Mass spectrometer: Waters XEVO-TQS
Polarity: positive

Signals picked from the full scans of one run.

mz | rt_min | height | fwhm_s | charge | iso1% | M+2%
175.322 | 2.77 | 2.2e6 | 104 | - | - | -
146.840 | 2.77 | 2.1e6 | 84 | - | - | -
146.776 | 2.77 | 2.1e6 | 29 | - | - | -
87.827 | 2.77 | 2.0e6 | 75 | - | - | -
131.991 | 2.77 | 2.0e6 | 10 | - | - | -
115.605 | 2.77 | 1.5e6 | 8 | - | - | -
74.642 | 2.80 | 2.6e6 | 39 | - | - | -
131.927 | 2.80 | 2.3e6 | 53 | - | - | -
135.255 | 2.80 | 2.3e6 | 24 | - | - | -
178.586 | 2.80 | 2.1e6 | 106 | - | - | -
163.609 | 2.80 | 1.9e6 | 18 | - | - | -
73.874 | 2.80 | 1.8e6 | 22 | - | - | -
118.357 | 2.80 | 1.8e6 | 24 | - | - | -
217.181 | 2.84 | 2.5e6 | 12 | - | - | -
115.157 | 2.84 | 2.0e6 | 53 | - | - | -
116.117 | 2.84 | 1.9e6 | 124 | - | - | -
133.655 | 2.84 | 1.7e6 | 12 | - | - | -
138.711 | 2.84 | 1.6e6 | 20 | - | - | -
121.430 | 2.84 | 1.5e6 | 37 | - | - | -
219.358 | 2.87 | 1.9e6 | 31 | - | - | -
171.098 | 2.87 | 1.8e6 | 29 | - | - | -
131.351 | 2.87 | 1.6e6 | 12 | - | - | -
75.218 | 2.87 | 1.6e6 | 18 | - | - | -
74.194 | 2.87 | 1.6e6 | 39 | - | - | -
172.890 | 2.87 | 1.3e6 | 27 | - | - | -
175.642 | 2.91 | 2.8e6 | 69 | - | - | -
216.861 | 2.91 | 1.6e6 | 20 | - | - | -
162.201 | 2.94 | 2.4e6 | 110 | - | - | -
75.154 | 2.94 | 2.4e6 | 49 | - | - | -
155.800 | 2.94 | 2.2e6 | 14 | - | - | -
216.989 | 2.94 | 1.8e6 | 29 | - | - | -
120.790 | 2.94 | 1.7e6 | 41 | - | - | -
176.218 | 2.94 | 1.6e6 | 12 | - | - | -
178.778 | 2.97 | 2.7e6 | 116 | - | - | -
178.842 | 2.97 | 2.6e6 | 94 | - | - | -
176.154 | 2.97 | 2.2e6 | 14 | - | - | -
216.925 | 2.97 | 2.2e6 | 12 | - | - | -
133.527 | 2.97 | 1.7e6 | 27 | - | - | -
121.494 | 3.01 | 2.7e6 | 102 | - | - | -
131.863 | 3.01 | 2.2e6 | 39 | - | - | -
88.147 | 3.01 | 2.2e6 | 20 | - | - | -
179.226 | 3.01 | 2.1e6 | 55 | - | - | -
181.082 | 3.01 | 2.1e6 | 14 | - | - | -
100.948 | 3.01 | 1.4e6 | 18 | - | - | -
115.989 | 3.04 | 2.6e6 | 151 | - | - | -
87.955 | 3.04 | 2.6e6 | 35 | - | - | -
133.847 | 3.04 | 2.3e6 | 43 | - | - | -
143.832 | 3.04 | 1.9e6 | 20 | - | - | -
120.854 | 3.08 | 2.2e6 | 59 | - | - | -
162.329 | 3.08 | 2.1e6 | 55 | - | - | -
132.055 | 3.08 | 1.6e6 | 14 | - | - | -
146.520 | 3.08 | 1.5e6 | 27 | - | - | -
256.481 | 3.11 | 2.8e6 | 90 | - | - | -
141.975 | 3.11 | 2.6e6 | 141 | - | - | -
135.191 | 3.11 | 2.5e6 | 141 | - | - | -
115.605 | 3.11 | 1.8e6 | 51 | - | - | -
133.591 | 3.11 | 1.7e6 | 10 | - | - | -
173.402 | 3.11 | 1.7e6 | 10 | - | - | -
134.423 | 3.14 | 2.8e6 | 27 | - | - | -
143.191 | 3.14 | 2.5e6 | 18 | - | - | -
171.162 | 3.14 | 2.4e6 | 43 | - | - | -
175.706 | 3.14 | 2.3e6 | 112 | - | - | -
118.549 | 3.14 | 2.3e6 | 114 | - | - | -
73.618 | 3.14 | 2.1e6 | 41 | - | - | -
118.357 | 3.14 | 2.0e6 | 31 | - | - | -
170.714 | 3.14 | 1.6e6 | 22 | - | - | -
131.991 | 3.14 | 1.5e6 | 31 | - | - | -
73.810 | 3.18 | 2.6e6 | 49 | - | - | -
180.378 | 3.18 | 2.4e6 | 49 | - | - | -
74.002 | 3.18 | 2.2e6 | 27 | - | - | -
142.103 | 3.18 | 2.1e6 | 31 | - | - | -
121.110 | 3.21 | 2.8e6 | 90 | - | - | -
161.817 | 3.21 | 2.6e6 | 124 | - | - | -
87.635 | 3.21 | 2.0e6 | 14 | - | - | -
144.920 | 3.21 | 1.8e6 | 27 | - | - | -
146.776 | 3.21 | 1.6e6 | 24 | - | - | -
87.699 | 3.25 | 2.3e6 | 27 | - | - | -
256.289 | 3.25 | 2.2e6 | 16 | - | - | -
218.397 | 3.25 | 2.2e6 | 41 | - | - | -
142.167 | 3.25 | 1.6e6 | 33 | - | - | -
159.641 | 3.28 | 3.1e6 | 35 | - | - | -
73.874 | 3.28 | 1.7e6 | 24 | - | - | -
198.940 | 3.28 | 1.5e6 | 39 | - | - | -
171.034 | 3.28 | 1.4e6 | 8 | - | - | -
160.089 | 3.31 | 2.6e6 | 59 | - | - | -
176.218 | 3.31 | 2.3e6 | 43 | - | - | -
142.487 | 3.31 | 2.1e6 | 20 | - | - | -
133.271 | 3.31 | 1.6e6 | 16 | - | - | -
179.034 | 3.35 | 3.1e6 | 96 | - | - | -
118.806 | 3.35 | 2.7e6 | 47 | - | - | -
134.039 | 3.35 | 2.4e6 | 102 | - | - | -
119.190 | 3.35 | 2.2e6 | 27 | - | - | -
141.527 | 3.35 | 2.0e6 | 67 | - | - | -
176.090 | 3.38 | 2.9e6 | 12 | - | - | -
161.689 | 3.38 | 2.8e6 | 16 | - | - | -
202.460 | 3.38 | 2.6e6 | 108 | - | - | -
120.726 | 3.38 | 2.1e6 | 31 | - | - | -
163.801 | 3.38 | 1.4e6 | 10 | - | - | -
142.039 | 3.42 | 3.3e6 | 41 | - | - | -
175.450 | 3.42 | 1.8e6 | 14 | - | - | -
173.146 | 3.42 | 1.6e6 | 14 | - | - | -
141.463 | 3.42 | 1.5e6 | 16 | - | - | -
174.170 | 3.45 | 3.0e6 | 114 | - | - | -
133.911 | 3.45 | 2.5e6 | 24 | - | - | -
87.891 | 3.45 | 2.3e6 | 139 | - | - | -
87.507 | 3.45 | 1.9e6 | 20 | - | - | -
133.783 | 3.45 | 1.7e6 | 22 | - | - | -
140.183 | 3.45 | 1.5e6 | 16 | - | - | -
190.427 | 3.48 | 2.1e6 | 43 | - | - | -
170.778 | 3.48 | 1.9e6 | 20 | - | - | -
114.517 | 3.48 | 1.5e6 | 10 | - | - | -
141.783 | 3.52 | 3.1e6 | 47 | - | - | -
114.901 | 3.52 | 2.3e6 | 22 | - | - | -
171.226 | 3.52 | 1.9e6 | 53 | - | - | -
174.234 | 3.52 | 1.9e6 | 18 | - | - | -
74.002 | 3.52 | 1.7e6 | 16 | - | - | -
121.174 | 3.52 | 1.4e6 | 24 | - | - | -
256.353 | 3.55 | 2.6e6 | 71 | - | - | -
132.375 | 3.55 | 2.5e6 | 35 | - | - | -
87.571 | 3.55 | 2.3e6 | 20 | - | - | -
175.642 | 3.55 | 2.3e6 | 24 | - | - | -
178.906 | 3.55 | 1.9e6 | 43 | - | - | -
73.938 | 3.55 | 1.9e6 | 35 | - | - | -
134.103 | 3.55 | 1.8e6 | 14 | - | - | -
176.282 | 3.55 | 1.8e6 | 20 | - | - | -
87.443 | 3.55 | 1.4e6 | 16 | - | - | -
169.882 | 3.55 | 1.2e6 | 16 | - | - | -
216.541 | 3.59 | 1.7e6 | 29 | - | - | -
74.450 | 3.62 | 2.7e6 | 51 | - | - | -
143.191 | 3.62 | 2.6e6 | 12 | - | - | -
194.716 | 3.62 | 2.5e6 | 12 | - | - | -
216.861 | 3.62 | 2.1e6 | 29 | - | - | -
131.735 | 3.62 | 1.9e6 | 39 | - | - | -
162.265 | 3.62 | 1.6e6 | 27 | - | - | -
118.870 | 3.65 | 2.7e6 | 73 | - | - | -
74.130 | 3.65 | 1.9e6 | 43 | - | - | -
73.746 | 3.65 | 1.7e6 | 12 | - | - | -
180.570 | 3.69 | 2.7e6 | 22 | - | - | -
181.082 | 3.69 | 2.1e6 | 29 | - | - | -
170.586 | 3.69 | 1.9e6 | 18 | - | - | -
87.827 | 3.69 | 1.9e6 | 20 | - | - | -
141.591 | 3.72 | 2.3e6 | 27 | - | - | -
173.402 | 3.72 | 2.2e6 | 18 | - | - | -
73.490 | 3.72 | 1.8e6 | 22 | - | - | -
181.146 | 3.72 | 1.8e6 | 22 | - | - | -
217.117 | 3.72 | 1.6e6 | 16 | - | - | -
115.797 | 3.76 | 3.3e6 | 57 | - | - | -
178.778 | 3.76 | 2.3e6 | 18 | - | - | -
171.034 | 3.76 | 2.2e6 | 67 | - | - | -
175.386 | 3.76 | 2.2e6 | 41 | - | - | -
142.423 | 3.76 | 2.2e6 | 63 | - | - | -
199.068 | 3.76 | 2.0e6 | 14 | - | - | -
116.181 | 3.76 | 1.5e6 | 31 | - | - | -
73.682 | 3.79 | 1.5e6 | 20 | - | - | -
118.549 | 3.82 | 2.1e6 | 14 | - | - | -
191.259 | 3.82 | 2.0e6 | 20 | - | - | -
149.336 | 3.82 | 1.7e6 | 41 | - | - | -
163.353 | 3.82 | 1.3e6 | 16 | - | - | -
192.923 | 3.82 | 1.3e6 | 16 | - | - | -
142.807 | 3.86 | 3.0e6 | 118 | - | - | -
160.153 | 3.86 | 2.8e6 | 51 | - | - | -
160.345 | 3.86 | 2.5e6 | 106 | - | - | -
115.925 | 3.86 | 2.5e6 | 84 | - | - | -
257.057 | 3.86 | 2.3e6 | 110 | - | - | -
156.120 | 3.86 | 2.3e6 | 18 | - | - | -
178.906 | 3.86 | 2.3e6 | 18 | - | - | -
147.160 | 3.86 | 2.2e6 | 14 | - | - | -
73.810 | 3.86 | 2.1e6 | 55 | - | - | -
131.671 | 3.86 | 2.0e6 | 22 | - | - | -
87.763 | 3.86 | 1.9e6 | 65 | - | - | -
133.975 | 3.86 | 1.9e6 | 39 | - | - | -
74.194 | 3.86 | 1.6e6 | 14 | - | - | -
132.055 | 3.89 | 2.3e6 | 57 | - | - | -
118.678 | 3.89 | 2.0e6 | 29 | - | - | -
173.018 | 3.89 | 1.5e6 | 10 | - | - | -
170.714 | 3.89 | 1.5e6 | 18 | - | - | -
141.655 | 3.93 | 2.8e6 | 102 | - | - | -
141.719 | 3.93 | 2.5e6 | 55 | - | - | -
147.224 | 3.93 | 2.4e6 | 27 | - | - | -
88.083 | 3.93 | 2.1e6 | 14 | - | - | -
131.351 | 3.93 | 1.7e6 | 10 | - | - | -
164.953 | 3.93 | 1.5e6 | 16 | - | - | -
175.834 | 3.96 | 2.8e6 | 49 | - | - | -
190.491 | 3.96 | 2.6e6 | 39 | - | - | -
114.837 | 3.96 | 2.6e6 | 27 | - | - | -
161.497 | 3.99 | 2.9e6 | 39 | - | - | -
257.121 | 3.99 | 2.8e6 | 41 | - | - | -
163.865 | 3.99 | 2.2e6 | 20 | - | - | -
176.090 | 3.99 | 2.0e6 | 22 | - | - | -
278.370 | 3.99 | 1.9e6 | 27 | - | - | -
142.167 | 3.99 | 1.8e6 | 39 | - | - | -
216.605 | 3.99 | 1.5e6 | 10 | - | - | -
159.961 | 4.03 | 3.0e6 | 102 | - | - | -
143.191 | 4.03 | 2.5e6 | 16 | - | - | -
87.571 | 4.03 | 1.4e6 | 12 | - | - | -
217.117 | 4.06 | 2.4e6 | 27 | - | - | -
178.522 | 4.06 | 2.2e6 | 29 | - | - | -
163.993 | 4.06 | 1.9e6 | 14 | - | - | -
73.618 | 4.10 | 2.3e6 | 10 | - | - | -
159.449 | 4.10 | 2.1e6 | 53 | - | - | -
